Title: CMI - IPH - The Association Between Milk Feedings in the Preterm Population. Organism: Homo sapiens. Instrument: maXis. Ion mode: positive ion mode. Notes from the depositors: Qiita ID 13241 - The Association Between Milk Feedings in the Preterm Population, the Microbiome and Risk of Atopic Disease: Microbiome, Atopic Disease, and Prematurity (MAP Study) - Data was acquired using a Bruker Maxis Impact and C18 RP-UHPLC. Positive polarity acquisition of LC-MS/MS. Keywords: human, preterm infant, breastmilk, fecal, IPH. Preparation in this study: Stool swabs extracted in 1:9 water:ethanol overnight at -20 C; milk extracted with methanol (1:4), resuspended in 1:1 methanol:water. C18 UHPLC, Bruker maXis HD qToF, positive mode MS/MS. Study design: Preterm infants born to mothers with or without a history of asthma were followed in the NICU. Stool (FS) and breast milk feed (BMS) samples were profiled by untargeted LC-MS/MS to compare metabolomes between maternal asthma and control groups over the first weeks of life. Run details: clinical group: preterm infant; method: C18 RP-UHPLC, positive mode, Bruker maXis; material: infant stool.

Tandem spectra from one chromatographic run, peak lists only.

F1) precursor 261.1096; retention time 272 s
95.014 | 36 / 105.033 | 81 / 112.991 | 69 / 131.000 | 206
149.013 | 135 / 160.992 | 98 / 161.997 | 45 / 167.026 | 45
173.045 | 36 / 179.002 | 219 / 180.003 | 96 / 197.012 | 197
198.016 | 52 / 215.022 | 136 / 216.024 | 57 / 261.110 | 999

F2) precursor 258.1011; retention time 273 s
91.053 | 25 / 105.034 | 999 / 106.038 | 73 / 109.066 | 22
112.991 | 23 / 131.001 | 59 / 149.012 | 57 / 160.990 | 52
163.075 | 289 / 164.077 | 26 / 179.001 | 120 / 197.011 | 86
202.012 | 20 / 215.023 | 120 / 223.084 | 22 / 233.031 | 25

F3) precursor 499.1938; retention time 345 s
123.042 | 50 / 129.050 | 27 / 137.057 | 26 / 181.084 | 30
233.078 | 147 / 234.081 | 28 / 253.143 | 24 / 277.067 | 60
289.105 | 150 / 290.109 | 28 / 317.208 | 35 / 375.140 | 28
377.159 | 28 / 377.230 | 35 / 437.247 | 43 / 497.178 | 153
497.275 | 56 / 499.193 | 999

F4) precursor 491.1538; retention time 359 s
105.034 | 655 / 106.037 | 56 / 149.059 | 935 / 150.063 | 110
160.991 | 95 / 179.001 | 114 / 197.012 | 136 / 215.023 | 145
249.043 | 51 / 267.054 | 106 / 285.064 | 110 / 334.096 | 999
335.099 | 99 / 345.065 | 56 / 371.080 | 216 / 389.091 | 120
475.107 | 486 / 476.110 | 145

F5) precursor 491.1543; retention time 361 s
105.034 | 655 / 106.037 | 59 / 149.060 | 999 / 150.063 | 119
160.991 | 92 / 179.001 | 110 / 197.012 | 139 / 215.023 | 168
249.044 | 57 / 267.054 | 107 / 285.065 | 125 / 334.096 | 993
335.099 | 95 / 345.066 | 53 / 371.080 | 228 / 389.090 | 128
475.107 | 442 / 476.110 | 147

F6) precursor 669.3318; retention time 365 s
149.059 | 80 / 163.074 | 37 / 337.104 | 159 / 337.210 | 33
338.106 | 103 / 353.079 | 158 / 353.159 | 58 / 353.195 | 48
354.082 | 39 / 355.215 | 200 / 356.221 | 49 / 371.210 | 46
373.227 | 999 / 374.228 | 207 / 391.234 | 281 / 392.242 | 64
609.322 | 42 / 669.336 | 166

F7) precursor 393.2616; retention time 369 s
105.034 | 87 / 107.087 | 63 / 137.095 | 71 / 149.062 | 67
175.025 | 102 / 209.076 | 70 / 215.020 | 67 / 335.182 | 55
353.196 | 53 / 355.214 | 96 / 373.227 | 81 / 391.200 | 64
391.240 | 69 / 393.262 | 999

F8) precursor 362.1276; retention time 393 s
105.034 | 999 / 106.037 | 49 / 160.991 | 39 / 163.075 | 725
164.078 | 83 / 179.002 | 48 / 197.012 | 56 / 215.022 | 102

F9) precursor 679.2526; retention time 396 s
123.042 | 23 / 137.057 | 21 / 163.075 | 54 / 177.090 | 22
193.083 | 30 / 197.077 | 22 / 335.151 | 26 / 335.181 | 30
337.104 | 999 / 337.167 | 21 / 337.202 | 21 / 338.109 | 236
339.113 | 36 / 341.157 | 34 / 365.136 | 690 / 366.139 | 181
367.143 | 36 / 379.115 | 38

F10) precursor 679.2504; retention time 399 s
163.075 | 26 / 335.188 | 27 / 335.220 | 24 / 337.105 | 417
337.204 | 67 / 338.108 | 118 / 338.207 | 22 / 351.186 | 24
353.199 | 24 / 355.214 | 28 / 365.136 | 999 / 366.140 | 224
367.143 | 33 / 369.193 | 31

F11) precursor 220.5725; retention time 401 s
77.039 | 141 / 95.049 | 89 / 95.087 | 45 / 105.034 | 999
106.037 | 47 / 117.000 | 59 / 146.076 | 42 / 147.984 | 112
148.988 | 45 / 160.991 | 644 / 165.992 | 152 / 179.001 | 541
184.004 | 170 / 197.011 | 710 / 198.015 | 49 / 215.023 | 602

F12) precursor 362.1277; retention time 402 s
105.034 | 999 / 106.037 | 72 / 160.991 | 73 / 163.075 | 666
164.078 | 65 / 179.001 | 80 / 197.012 | 100 / 215.022 | 107
243.099 | 22

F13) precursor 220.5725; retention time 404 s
81.034 | 49 / 95.051 | 46 / 105.033 | 999 / 106.038 | 88
116.999 | 58 / 147.980 | 55 / 160.991 | 485 / 163.075 | 43
165.993 | 90 / 179.001 | 516 / 184.005 | 121 / 197.011 | 726
198.016 | 44 / 202.014 | 40 / 215.024 | 798 / 216.025 | 77

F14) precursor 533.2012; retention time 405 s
105.033 | 820 / 106.037 | 89 / 160.991 | 69 / 163.075 | 999
164.079 | 127 / 179.001 | 81 / 197.012 | 92 / 215.023 | 114
301.109 | 236 / 319.049 | 105 / 362.127 | 434 / 381.101 | 212
399.112 | 546 / 400.115 | 120 / 503.138 | 809 / 504.142 | 248
521.148 | 346 / 522.151 | 104

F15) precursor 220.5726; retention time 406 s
77.039 | 88 / 93.002 | 43 / 95.049 | 96 / 105.034 | 999
147.983 | 59 / 160.991 | 340 / 161.993 | 44 / 165.994 | 92
179.002 | 505 / 184.004 | 80 / 197.011 | 581 / 202.015 | 70
215.022 | 687

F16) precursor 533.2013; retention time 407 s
105.034 | 827 / 106.037 | 92 / 163.075 | 999 / 164.079 | 119
195.087 | 142 / 197.012 | 162 / 215.023 | 139 / 301.108 | 193
319.048 | 81 / 362.127 | 399 / 365.135 | 79 / 381.102 | 193
399.112 | 444 / 400.117 | 142 / 503.139 | 683 / 504.141 | 252
521.148 | 306 / 522.154 | 123

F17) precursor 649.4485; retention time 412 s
123.041 | 11 / 163.075 | 11 / 164.077 | 8 / 307.120 | 7
307.152 | 9 / 309.131 | 13 / 309.168 | 15 / 311.146 | 7
337.105 | 27 / 337.207 | 16 / 365.137 | 107 / 366.137 | 25
419.178 | 7 / 437.187 | 8 / 646.386 | 13 / 647.346 | 7
647.437 | 14 / 649.450 | 999

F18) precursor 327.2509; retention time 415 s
91.055 | 56 / 95.085 | 49 / 105.034 | 106 / 105.070 | 65
123.079 | 122 / 139.005 | 61 / 149.132 | 72 / 197.012 | 58
255.119 | 61 / 257.142 | 68 / 275.150 | 61 / 304.183 | 93
325.199 | 68 / 327.249 | 999

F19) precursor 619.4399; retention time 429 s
269.937 | 7 / 289.945 | 6 / 323.254 | 14 / 331.954 | 18
351.962 | 9 / 353.956 | 6 / 393.971 | 28 / 413.978 | 19
415.972 | 16 / 455.987 | 21 / 457.984 | 8 / 475.994 | 29
477.990 | 48 / 540.007 | 118 / 541.009 | 11 / 558.017 | 43
617.419 | 5 / 619.439 | 999

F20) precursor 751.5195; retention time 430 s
751.519 | 999

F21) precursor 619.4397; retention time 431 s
323.255 | 7 / 331.955 | 7 / 393.971 | 15 / 413.976 | 10
415.973 | 12 / 455.986 | 18 / 457.987 | 5 / 475.993 | 19
477.990 | 38 / 540.006 | 87 / 541.008 | 7 / 558.017 | 27
619.440 | 999

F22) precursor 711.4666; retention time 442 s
123.042 | 8 / 137.058 | 5 / 237.110 | 7 / 355.281 | 10
365.134 | 9 / 366.138 | 5 / 707.492 | 24 / 708.495 | 172
709.501 | 69 / 711.466 | 999

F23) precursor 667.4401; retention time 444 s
123.042 | 6 / 123.081 | 7 / 137.059 | 6 / 197.080 | 5
278.219 | 6 / 355.281 | 6 / 365.131 | 9 / 663.465 | 21
664.470 | 215 / 665.380 | 8 / 665.471 | 57 / 667.439 | 999

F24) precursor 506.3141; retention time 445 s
89.061 | 41 / 121.063 | 73 / 133.086 | 33 / 147.080 | 21
155.067 | 24 / 233.189 | 49 / 277.213 | 25 / 363.181 | 35
407.203 | 64 / 451.229 | 80 / 474.781 | 26 / 495.256 | 45
496.262 | 23 / 503.306 | 160 / 503.372 | 34 / 503.807 | 117
504.320 | 88 / 506.314 | 999

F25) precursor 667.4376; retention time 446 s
89.059 | 14 / 121.063 | 13 / 123.041 | 40 / 137.056 | 15
195.099 | 21 / 209.076 | 14 / 293.142 | 13 / 307.144 | 12
323.149 | 13 / 350.266 | 12 / 351.177 | 15 / 355.284 | 23
365.135 | 28 / 663.458 | 23 / 664.467 | 270 / 665.402 | 22
665.477 | 70 / 667.437 | 999

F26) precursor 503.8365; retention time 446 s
121.065 | 25 / 233.190 | 24 / 251.079 | 20 / 379.157 | 25
407.202 | 32 / 415.181 | 81 / 433.191 | 67 / 451.228 | 46
474.282 | 22 / 501.376 | 999

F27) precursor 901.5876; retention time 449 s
123.043 | 9 / 165.091 | 6 / 233.189 | 6 / 234.193 | 10
277.215 | 11 / 278.220 | 8 / 897.624 | 9 / 898.621 | 17
899.625 | 8 / 901.587 | 999

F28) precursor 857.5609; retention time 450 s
233.190 | 6 / 234.193 | 6 / 277.216 | 9 / 853.590 | 12
854.595 | 20 / 855.592 | 6 / 857.560 | 999

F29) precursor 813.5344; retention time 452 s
277.216 | 7 / 809.565 | 8 / 810.562 | 18 / 811.570 | 7
813.535 | 999

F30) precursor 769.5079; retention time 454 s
766.539 | 29 / 767.543 | 9 / 769.508 | 999

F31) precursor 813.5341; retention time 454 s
123.042 | 13 / 137.057 | 7 / 165.092 | 6 / 179.067 | 5
181.084 | 6 / 184.077 | 9 / 193.083 | 8 / 195.098 | 8
209.076 | 7 / 809.559 | 12 / 810.566 | 36 / 811.422 | 7
811.568 | 13 / 813.534 | 999

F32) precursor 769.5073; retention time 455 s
123.041 | 6 / 181.082 | 6 / 197.077 | 5 / 237.111 | 7
251.124 | 7 / 765.536 | 6 / 766.536 | 19 / 767.537 | 7
769.508 | 999

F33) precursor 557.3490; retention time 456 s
121.065 | 49 / 123.042 | 48 / 137.056 | 19 / 163.072 | 18
181.081 | 21 / 233.190 | 30 / 237.108 | 18 / 277.217 | 22
335.184 | 21 / 363.178 | 34 / 407.205 | 45 / 408.203 | 24
451.231 | 48 / 495.256 | 44 / 554.342 | 76 / 554.838 | 40
555.343 | 39 / 557.349 | 999

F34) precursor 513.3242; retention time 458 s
89.060 | 24 / 121.064 | 120 / 123.042 | 58 / 147.080 | 27
165.090 | 38 / 181.083 | 28 / 195.100 | 30 / 223.098 | 25
233.190 | 47 / 277.221 | 27 / 363.177 | 42 / 407.201 | 83
451.230 | 74 / 495.255 | 78 / 510.314 | 134 / 510.817 | 88
511.313 | 56 / 513.322 | 999

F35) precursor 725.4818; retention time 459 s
123.042 | 19 / 137.056 | 13 / 181.083 | 14 / 193.083 | 19
209.081 | 15 / 237.110 | 14 / 251.126 | 12 / 253.107 | 16
267.119 | 17 / 271.115 | 10 / 303.188 | 13 / 337.104 | 10
365.134 | 15 / 381.181 | 11 / 383.164 | 11 / 722.511 | 52
723.507 | 10 / 725.482 | 999

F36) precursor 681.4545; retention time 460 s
123.040 | 13 / 123.079 | 10 / 137.057 | 9 / 175.029 | 12
181.085 | 10 / 197.078 | 9 / 209.078 | 8 / 211.095 | 8
235.129 | 8 / 337.105 | 28 / 338.108 | 9 / 341.154 | 11
365.135 | 65 / 366.140 | 16 / 367.140 | 11 / 678.485 | 34
679.365 | 15 / 681.455 | 999

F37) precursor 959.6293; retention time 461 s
123.042 | 11 / 147.079 | 7 / 165.089 | 11 / 221.114 | 9
233.191 | 8 / 277.215 | 13 / 278.218 | 6 / 955.677 | 10
956.681 | 8 / 959.628 | 999

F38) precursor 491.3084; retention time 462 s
93.070 | 38 / 121.064 | 80 / 122.068 | 31 / 123.041 | 53
137.056 | 53 / 139.008 | 41 / 209.077 | 42 / 233.187 | 49
271.116 | 33 / 407.197 | 46 / 451.230 | 130 / 452.238 | 50
488.299 | 143 / 488.363 | 79 / 488.801 | 52 / 489.308 | 57
489.366 | 37 / 491.308 | 999

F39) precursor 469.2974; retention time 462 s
73.975 | 73 / 111.082 | 76 / 121.064 | 188 / 123.040 | 122
137.057 | 77 / 139.076 | 54 / 155.065 | 73 / 157.016 | 82
165.092 | 96 / 209.077 | 116 / 223.095 | 90 / 237.107 | 73
267.121 | 103 / 437.768 | 93 / 466.288 | 458 / 466.787 | 273
467.285 | 137 / 469.293 | 999

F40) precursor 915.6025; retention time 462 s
123.042 | 7 / 175.097 | 5 / 233.188 | 13 / 234.194 | 10
277.216 | 16 / 278.219 | 5 / 912.645 | 7 / 915.603 | 999

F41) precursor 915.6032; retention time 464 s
87.045 | 5 / 123.043 | 8 / 181.085 | 7 / 233.189 | 11
253.097 | 5 / 255.122 | 5 / 277.215 | 13 / 278.220 | 9
912.634 | 5 / 915.603 | 999

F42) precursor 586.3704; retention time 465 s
121.064 | 78 / 123.041 | 23 / 137.095 | 18 / 165.090 | 38
181.084 | 23 / 195.098 | 23 / 209.077 | 29 / 233.189 | 32
237.109 | 18 / 255.120 | 20 / 304.196 | 20 / 363.177 | 25
407.204 | 50 / 451.229 | 50 / 495.258 | 35 / 583.358 | 36
583.859 | 33 / 586.369 | 999

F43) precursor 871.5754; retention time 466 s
123.041 | 9 / 137.058 | 6 / 181.084 | 7 / 197.080 | 6
234.194 | 5 / 277.216 | 6 / 278.220 | 5 / 871.577 | 999

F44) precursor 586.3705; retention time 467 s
121.064 | 41 / 123.041 | 44 / 137.057 | 38 / 181.082 | 44
195.099 | 26 / 209.076 | 34 / 233.190 | 79 / 267.118 | 30
277.214 | 39 / 311.147 | 34 / 363.179 | 25 / 407.205 | 46
451.237 | 46 / 495.258 | 45 / 583.361 | 61 / 583.860 | 53
584.365 | 33 / 586.368 | 999

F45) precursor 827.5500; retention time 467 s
209.078 | 5 / 211.096 | 6 / 223.093 | 5 / 233.190 | 7
234.194 | 6 / 278.218 | 7 / 827.550 | 999

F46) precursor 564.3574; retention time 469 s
117.090 | 23 / 121.064 | 45 / 123.041 | 24 / 181.084 | 19
209.077 | 25 / 233.187 | 34 / 277.216 | 35 / 283.121 | 29
363.172 | 28 / 407.204 | 36 / 451.230 | 68 / 452.235 | 21
495.263 | 40 / 496.261 | 19 / 561.345 | 45 / 561.429 | 19
561.855 | 43 / 564.356 | 999

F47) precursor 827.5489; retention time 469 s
123.042 | 28 / 123.079 | 16 / 137.058 | 13 / 181.080 | 9
193.084 | 14 / 197.082 | 9 / 207.095 | 7 / 209.079 | 11
221.114 | 8 / 223.092 | 14 / 233.191 | 10 / 237.110 | 16
255.117 | 7 / 255.160 | 7 / 267.119 | 7 / 277.216 | 15
323.155 | 7 / 827.550 | 999

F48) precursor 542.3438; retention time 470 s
113.059 | 20 / 121.065 | 68 / 123.042 | 30 / 137.059 | 23
147.078 | 21 / 165.090 | 32 / 195.099 | 20 / 197.077 | 21
209.076 | 21 / 233.188 | 38 / 363.178 | 22 / 407.205 | 86
451.231 | 53 / 452.236 | 22 / 495.257 | 40 / 539.332 | 57
539.838 | 46 / 542.343 | 999

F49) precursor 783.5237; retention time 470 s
123.040 | 6 / 137.096 | 6 / 165.050 | 5 / 181.084 | 10
195.096 | 7 / 209.078 | 5 / 233.186 | 6 / 237.111 | 7
255.120 | 6 / 277.215 | 7 / 278.220 | 5 / 293.135 | 6
397.183 | 6 / 721.452 | 7 / 781.478 | 15 / 783.523 | 999

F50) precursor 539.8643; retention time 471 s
121.065 | 796 / 123.041 | 999 / 139.074 | 335 / 165.090 | 592
181.082 | 384 / 195.102 | 330 / 223.095 | 322 / 233.189 | 628
237.111 | 330 / 251.126 | 392 / 255.117 | 301 / 267.121 | 306
363.173 | 301 / 407.205 | 825 / 451.232 | 955 / 452.230 | 348
486.278 | 381 / 495.260 | 342

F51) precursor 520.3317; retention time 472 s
121.064 | 54 / 147.079 | 22 / 165.093 | 25 / 181.084 | 33
193.085 | 22 / 197.078 | 32 / 209.078 | 26 / 233.188 | 40
237.110 | 25 / 307.148 | 20 / 407.201 | 91 / 451.228 | 64
495.254 | 50 / 517.319 | 73 / 517.384 | 48 / 517.822 | 91
518.322 | 22 / 520.330 | 999

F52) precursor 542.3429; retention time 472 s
109.065 | 71 / 121.064 | 121 / 123.041 | 141 / 137.057 | 61
165.051 | 64 / 181.084 | 94 / 195.098 | 69 / 197.079 | 68
209.079 | 98 / 223.091 | 58 / 233.191 | 113 / 237.110 | 77
253.105 | 56 / 311.148 | 76 / 407.201 | 72 / 451.224 | 65
539.840 | 64 / 542.346 | 999

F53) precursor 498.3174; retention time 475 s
97.065 | 49 / 121.102 | 53 / 123.041 | 131 / 133.086 | 53
137.058 | 55 / 165.050 | 49 / 195.098 | 73 / 221.111 | 49
223.097 | 57 / 237.110 | 78 / 253.102 | 54 / 267.120 | 63
407.200 | 56 / 451.228 | 58 / 495.253 | 54 / 495.304 | 102
495.808 | 82 / 498.316 | 999

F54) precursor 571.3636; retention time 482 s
97.067 | 30 / 121.063 | 34 / 123.042 | 61 / 137.058 | 46
155.068 | 27 / 181.082 | 55 / 197.077 | 46 / 209.080 | 39
233.192 | 44 / 267.121 | 26 / 295.151 | 40 / 363.180 | 41
407.203 | 65 / 451.230 | 30 / 495.258 | 30 / 568.347 | 61
568.851 | 41 / 571.363 | 999

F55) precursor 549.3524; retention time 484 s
121.064 | 41 / 123.043 | 51 / 123.080 | 48 / 137.060 | 41
197.077 | 33 / 209.078 | 35 / 233.190 | 55 / 271.114 | 27
363.180 | 26 / 407.201 | 43 / 451.229 | 35 / 495.255 | 48
546.340 | 36 / 546.401 | 31 / 546.847 | 26 / 547.357 | 48
547.400 | 43 / 549.351 | 999

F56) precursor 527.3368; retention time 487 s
121.062 | 78 / 123.040 | 77 / 137.055 | 52 / 181.080 | 79
193.081 | 87 / 195.098 | 66 / 197.077 | 59 / 209.078 | 82
211.092 | 79 / 233.189 | 55 / 237.110 | 89 / 251.122 | 70
265.110 | 65 / 295.152 | 86 / 407.204 | 67 / 451.229 | 119
495.255 | 135 / 527.337 | 999

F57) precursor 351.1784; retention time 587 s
86.096 | 872 / 109.100 | 331 / 121.063 | 360 / 123.040 | 299
123.079 | 414 / 137.095 | 343 / 179.068 | 299 / 179.103 | 281
193.081 | 420 / 233.115 | 281 / 249.113 | 275 / 265.139 | 331
284.295 | 999 / 289.142 | 340 / 291.121 | 417 / 293.138 | 561
349.196 | 913 / 351.177 | 798

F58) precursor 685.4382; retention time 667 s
123.042 | 57 / 137.057 | 46 / 181.084 | 29 / 195.098 | 20
197.078 | 25 / 209.077 | 48 / 223.093 | 19 / 237.109 | 35
251.125 | 20 / 253.106 | 20 / 255.120 | 28 / 297.132 | 19
311.145 | 19 / 329.155 | 37 / 341.157 | 20 / 343.171 | 20
381.187 | 22 / 685.436 | 999

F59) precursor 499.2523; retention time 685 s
121.063 | 189 / 123.042 | 999 / 137.057 | 318 / 165.051 | 177
181.083 | 568 / 193.083 | 299 / 195.099 | 312 / 197.080 | 237
207.099 | 212 / 209.078 | 293 / 223.095 | 336 / 235.131 | 258
237.110 | 344 / 251.124 | 296 / 253.142 | 177 / 255.121 | 422
295.154 | 215 / 309.168 | 160

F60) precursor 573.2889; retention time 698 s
123.042 | 999 / 137.057 | 387 / 163.073 | 203 / 179.106 | 174
181.084 | 503 / 193.083 | 221 / 195.100 | 476 / 197.079 | 204
209.077 | 198 / 211.092 | 221 / 223.092 | 251 / 237.111 | 200
239.125 | 223 / 253.105 | 172 / 253.141 | 174 / 255.121 | 449
295.152 | 216 / 329.155 | 219

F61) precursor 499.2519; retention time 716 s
121.062 | 202 / 123.042 | 999 / 137.056 | 310 / 179.068 | 299
179.104 | 218 / 181.083 | 645 / 193.084 | 267 / 195.099 | 260
197.077 | 319 / 209.080 | 315 / 211.093 | 188 / 223.096 | 359
235.131 | 197 / 237.111 | 399 / 251.124 | 266 / 255.120 | 244
293.138 | 218 / 295.151 | 193

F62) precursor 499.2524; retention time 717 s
121.063 | 282 / 123.042 | 999 / 137.057 | 424 / 177.089 | 199
179.069 | 356 / 179.104 | 251 / 181.082 | 687 / 183.061 | 226
195.100 | 330 / 197.077 | 235 / 209.077 | 352 / 223.094 | 291
237.110 | 526 / 251.127 | 218 / 253.105 | 261 / 255.120 | 384
295.151 | 360 / 497.268 | 205

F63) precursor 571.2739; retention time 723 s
121.063 | 190 / 123.042 | 999 / 137.057 | 459 / 164.081 | 219
165.052 | 184 / 179.066 | 277 / 181.084 | 542 / 183.063 | 196
193.084 | 231 / 195.100 | 337 / 197.077 | 348 / 209.080 | 348
237.112 | 255 / 253.104 | 260 / 255.122 | 333 / 295.152 | 184
309.168 | 208 / 569.290 | 173
